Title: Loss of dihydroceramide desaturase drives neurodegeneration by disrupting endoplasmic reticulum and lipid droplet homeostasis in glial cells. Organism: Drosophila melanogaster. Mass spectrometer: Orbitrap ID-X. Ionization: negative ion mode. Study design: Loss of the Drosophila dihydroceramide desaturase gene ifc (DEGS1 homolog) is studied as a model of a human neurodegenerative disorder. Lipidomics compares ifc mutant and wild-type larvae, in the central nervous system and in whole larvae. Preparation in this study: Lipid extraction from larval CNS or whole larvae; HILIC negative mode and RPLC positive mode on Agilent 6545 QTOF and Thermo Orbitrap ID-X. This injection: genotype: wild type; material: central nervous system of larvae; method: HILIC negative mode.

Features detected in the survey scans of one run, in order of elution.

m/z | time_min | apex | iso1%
275.053 | 8.06 | 3.1e3 | -
351.038 | 8.06 | 2.8e3 | -
94.030 | 8.06 | 2.8e3 | -
105.019 | 8.06 | 2.1e3 | -
80.965 | 8.09 | 9.0e3 | -
226.942 | 8.09 | 7.3e3 | -
370.979 | 8.09 | 5.5e3 | -
102.056 | 8.09 | 4.0e3 | -
426.023 | 8.09 | 3.7e3 | -
93.035 | 8.09 | 3.7e3 | -
108.020 | 8.09 | 3.4e3 | -
130.931 | 8.09 | 2.6e3 | -
81.046 | 8.09 | 2.5e3 | -
129.039 | 8.09 | 2.3e3 | -
304.935 | 8.09 | 2.2e3 | -
134.047 | 8.13 | 1.2e4 | -
206.968 | 8.13 | 5.8e3 | -
147.030 | 8.13 | 4.4e3 | -
260.125 | 8.13 | 4.4e3 | -
137.036 | 8.13 | 4.4e3 | -
125.036 | 8.13 | 4.0e3 | -
242.115 | 8.13 | 3.8e3 | -
181.052 | 8.13 | 3.8e3 | -
154.026 | 8.13 | 3.4e3 | -
111.056 | 8.13 | 3.3e3 | -
129.056 | 8.13 | 3.2e3 | -
304.945 | 8.13 | 2.0e3 | -
143.071 | 8.13 | 1.9e3 | -
107.050 | 8.13 | 1.9e3 | -
402.011 | 8.16 | 5.7e3 | -
141.030 | 8.16 | 4.2e3 | -
166.957 | 8.16 | 2.0e3 | -
124.040 | 8.19 | 3.2e3 | -
154.947 | 8.19 | 3.1e3 | -
217.021 | 8.19 | 1.9e3 | -
88.040 | 8.22 | 1.0e4 | 14
96.009 | 8.22 | 4.9e3 | -
133.041 | 8.22 | 4.5e3 | -
118.041 | 8.22 | 4.4e3 | -
155.046 | 8.22 | 3.5e3 | -
100.040 | 8.22 | 3.3e3 | -
86.025 | 8.22 | 2.5e3 | -
81.046 | 8.22 | 2.3e3 | -
160.015 | 8.22 | 2.2e3 | -
98.025 | 8.25 | 2.4e4 | -
89.024 | 8.25 | 1.9e4 | -
156.946 | 8.25 | 1.0e4 | -
116.927 | 8.25 | 7.2e3 | -
157.123 | 8.25 | 5.2e3 | -
76.970 | 8.25 | 5.0e3 | -
136.051 | 8.25 | 4.8e3 | -
162.031 | 8.25 | 4.3e3 | -
172.958 | 8.25 | 4.3e3 | -
143.035 | 8.25 | 3.1e3 | -
85.029 | 8.25 | 3.0e3 | -
116.934 | 8.25 | 2.6e3 | -
194.946 | 8.25 | 2.3e3 | -
129.030 | 8.25 | 2.3e3 | -
146.024 | 8.25 | 2.2e3 | -
162.067 | 8.25 | 2.1e3 | -
190.073 | 8.25 | 2.1e3 | -
78.959 | 8.29 | 2.5e4 | -
166.973 | 8.29 | 5.7e3 | -
106.041 | 8.29 | 4.2e3 | -
611.146 | 8.29 | 2.3e3 | -
244.953 | 8.29 | 1.9e3 | -
135.056 | 8.29 | 1.8e3 | -
78.958 | 8.32 | 6.2e3 | -
123.946 | 8.32 | 5.1e3 | -
139.051 | 8.32 | 3.0e3 | -
144.057 | 8.32 | 2.8e3 | -
108.045 | 8.32 | 2.1e3 | -
146.046 | 8.32 | 2.1e3 | -
136.943 | 8.32 | 1.9e3 | -
91.030 | 8.35 | 2.3e4 | -
117.929 | 8.35 | 3.1e3 | -
122.036 | 8.35 | 2.9e3 | -
143.108 | 8.35 | 2.5e3 | -
85.029 | 8.35 | 2.2e3 | -
151.051 | 8.35 | 2.0e3 | -
143.915 | 8.35 | 1.9e3 | -
88.040 | 8.38 | 1.1e4 | -
173.494 | 8.38 | 4.7e3 | -
120.057 | 8.38 | 3.3e3 | -
162.982 | 8.38 | 3.1e3 | -
164.071 | 8.38 | 3.0e3 | -
115.051 | 8.38 | 2.7e3 | -
133.052 | 8.38 | 2.3e3 | -
158.047 | 8.38 | 2.0e3 | -
132.030 | 8.38 | 2.0e3 | -
136.051 | 8.41 | 4.7e3 | -
171.103 | 8.41 | 3.3e3 | -
132.057 | 8.41 | 2.7e3 | -
116.934 | 8.41 | 2.5e3 | -
122.025 | 8.41 | 2.3e3 | -
73.029 | 8.41 | 2.2e3 | -
85.004 | 8.41 | 2.1e3 | -
187.097 | 8.41 | 2.1e3 | -
158.082 | 8.41 | 2.0e3 | -
380.016 | 8.41 | 1.8e3 | -
157.052 | 8.45 | 1.3e4 | -
159.031 | 8.45 | 7.9e3 | -
103.040 | 8.45 | 6.8e3 | -
172.958 | 8.45 | 6.3e3 | -
102.056 | 8.45 | 5.1e3 | -
172.063 | 8.45 | 4.9e3 | -
130.051 | 8.45 | 4.5e3 | -
166.957 | 8.45 | 4.2e3 | -
162.031 | 8.45 | 4.0e3 | -
125.035 | 8.45 | 4.0e3 | -
123.056 | 8.45 | 2.9e3 | -
158.944 | 8.45 | 2.7e3 | -
118.951 | 8.45 | 2.7e3 | -
130.931 | 8.45 | 2.5e3 | -
178.048 | 8.45 | 2.4e3 | -
107.050 | 8.45 | 2.2e3 | -
127.015 | 8.45 | 2.1e3 | -
173.047 | 8.45 | 2.1e3 | -
146.966 | 8.45 | 1.9e3 | -
164.046 | 8.45 | 1.8e3 | -
130.087 | 8.48 | 2.3e4 | -
281.249 | 8.48 | 1.4e4 | -
255.229 | 8.48 | 1.1e4 | -
99.019 | 8.48 | 9.2e3 | -
74.024 | 8.48 | 7.6e3 | -
95.980 | 8.48 | 7.5e3 | -
109.041 | 8.48 | 5.0e3 | -
117.019 | 8.48 | 4.6e3 | -
130.086 | 8.48 | 4.0e3 | -
155.046 | 8.48 | 3.8e3 | -
235.954 | 8.48 | 3.8e3 | -
129.019 | 8.48 | 3.5e3 | -
153.030 | 8.48 | 2.7e3 | -
100.040 | 8.48 | 2.6e3 | -
122.967 | 8.48 | 2.5e3 | -
175.025 | 8.48 | 2.5e3 | -
180.952 | 8.48 | 2.2e3 | -
269.249 | 8.48 | 2.1e3 | -
94.993 | 8.48 | 2.1e3 | -
277.129 | 8.48 | 2.1e3 | -
188.939 | 8.48 | 2.0e3 | -
146.036 | 8.48 | 1.9e3 | -
224.916 | 8.48 | 1.9e3 | -
91.030 | 8.51 | 2.3e4 | -
156.946 | 8.51 | 1.4e4 | -
138.031 | 8.51 | 7.5e3 | -
107.934 | 8.51 | 3.8e3 | -
158.036 | 8.51 | 3.7e3 | -
118.041 | 8.51 | 3.6e3 | -
127.051 | 8.51 | 3.0e3 | -
93.035 | 8.51 | 2.8e3 | -
81.046 | 8.51 | 2.6e3 | -
142.041 | 8.51 | 2.6e3 | -
86.025 | 8.51 | 2.6e3 | -
189.040 | 8.51 | 2.4e3 | -
154.942 | 8.51 | 2.1e3 | -
104.035 | 8.51 | 1.9e3 | -
75.009 | 8.54 | 5.2e3 | -
136.051 | 8.54 | 5.0e3 | -
111.056 | 8.54 | 3.5e3 | -
85.029 | 8.54 | 3.4e3 | -
103.015 | 8.54 | 2.3e3 | -
74.993 | 8.54 | 2.3e3 | -
176.046 | 8.54 | 2.1e3 | -
174.957 | 8.57 | 2.5e4 | -
125.900 | 8.57 | 5.1e3 | -
94.013 | 8.57 | 4.3e3 | -
162.893 | 8.57 | 3.6e3 | -
115.040 | 8.57 | 2.9e3 | -
160.892 | 8.57 | 2.4e3 | -
130.931 | 8.57 | 2.3e3 | -
159.894 | 8.57 | 2.1e3 | -
129.030 | 8.57 | 2.0e3 | -
744.087 | 8.57 | 2.0e3 | -
135.020 | 8.57 | 1.9e3 | -
187.097 | 8.57 | 1.9e3 | -
442.018 | 8.61 | 9.3e3 | -
144.975 | 8.61 | 6.6e3 | -
240.871 | 8.61 | 3.9e3 | -
108.020 | 8.61 | 3.0e3 | -
238.870 | 8.61 | 3.0e3 | -
234.872 | 8.61 | 2.8e3 | -
237.871 | 8.61 | 2.5e3 | -
242.873 | 8.61 | 1.9e3 | -
127.051 | 8.64 | 3.1e3 | -
105.046 | 8.64 | 2.3e3 | -
135.056 | 8.64 | 1.9e3 | -
127.015 | 8.64 | 1.8e3 | -
199.170 | 8.64 | 1.8e3 | -
141.030 | 8.67 | 4.2e3 | -
93.008 | 8.67 | 3.1e3 | -
86.025 | 8.67 | 2.4e3 | -
110.036 | 8.67 | 2.4e3 | -
134.036 | 8.67 | 1.9e3 | -
174.954 | 8.70 | 7.6e3 | -
114.936 | 8.70 | 6.1e3 | -
81.046 | 8.70 | 2.3e3 | -
118.951 | 8.70 | 2.0e3 | -
103.999 | 8.70 | 2.0e3 | -
125.036 | 8.73 | 4.1e3 | -
